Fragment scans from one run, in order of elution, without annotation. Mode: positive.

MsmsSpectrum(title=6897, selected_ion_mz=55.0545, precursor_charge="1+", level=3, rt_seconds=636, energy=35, data=[(50.2488,100),(50.3052,83)])

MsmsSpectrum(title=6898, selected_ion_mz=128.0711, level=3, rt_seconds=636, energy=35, data=[(50.9657,72),(56.6044,80),(56.6314,78),(62.7395,73),(68.5389,76),(72.5790,75),(80.0010,74),(81.8273,77),(83.9478,75),(87.2846,77),(87.6492,70),(90.4542,77),(90.6964,79),(100.8786,76),(119.2855,79),(120.1456,100),(125.4458,70),(125.5926,74)])

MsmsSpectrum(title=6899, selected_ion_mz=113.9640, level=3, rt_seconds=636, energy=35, data=[(61.9431,13),(72.9375,100)])

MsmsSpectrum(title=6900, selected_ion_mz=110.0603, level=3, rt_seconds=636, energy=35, data=[(74.6827,35),(110.0604,100)])

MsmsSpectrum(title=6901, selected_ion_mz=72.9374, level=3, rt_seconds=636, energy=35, data=[(50.7113,33),(52.0767,26),(52.6634,23),(54.8104,23),(55.9339,29),(56.0538,23),(62.5189,24),(63.3044,33),(65.1270,22),(69.0923,26),(69.4350,26),(70.2081,24),(72.9374,100)])

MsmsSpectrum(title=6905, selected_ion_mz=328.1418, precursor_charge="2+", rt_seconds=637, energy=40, data=[(51.1790,9),(78.9860,9),(178.2718,17),(178.2898,20),(202.0795,14),(202.1000,24),(207.0913,11),(207.5958,13),(208.0997,100),(208.6031,53),(209.1078,16),(215.1072,27),(215.6113,21),(229.1065,11),(232.1134,9),(238.1104,41),(268.1211,10),(298.1324,11)])

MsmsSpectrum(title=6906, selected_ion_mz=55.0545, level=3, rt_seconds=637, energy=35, data=[(50.1507,49),(50.4771,46),(50.6224,42),(51.0233,100),(51.6160,42)])

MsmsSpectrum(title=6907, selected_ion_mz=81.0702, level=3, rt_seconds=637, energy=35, data=[(53.0385,77),(79.0540,100),(81.0692,90)])

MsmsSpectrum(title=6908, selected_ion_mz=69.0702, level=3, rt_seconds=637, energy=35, data=[(51.0229,100),(51.1719,57),(54.4126,63),(54.4531,51),(54.4757,52),(54.7554,70),(56.0592,49),(61.9681,66)])

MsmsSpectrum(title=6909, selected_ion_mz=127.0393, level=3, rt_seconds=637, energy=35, data=[(53.0391,11),(55.0185,10),(57.7839,8),(65.4371,7),(85.2594,7),(109.0273,14),(127.0385,100)])

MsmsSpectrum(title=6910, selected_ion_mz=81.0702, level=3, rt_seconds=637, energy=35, data=[(53.0390,100),(73.3049,54),(79.0539,71)])

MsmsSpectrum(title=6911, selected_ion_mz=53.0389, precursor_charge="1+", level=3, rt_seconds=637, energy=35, data=[(51.0235,100),(51.5225,60)])

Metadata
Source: Homo sapiens
MS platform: Thermo Fusion Tribrid Orbitrap
Study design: Untargeted metabolomics of human feces was used to find candidate activators of the aryl hydrocarbon receptor produced by gut microbiota. Feces came from people at risk for cardiovascular disease in a crossover feeding trial with defined diets.
Extract: 80% methanol with 0.1% formic acid
Material: feces
Sample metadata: chromatography: Reversed phase; BEH C18 column (2.1 × 100 mm, 1.7 µm particle size; ); treatment: defined diet
Dataset: Global profiling for human feces
Accession: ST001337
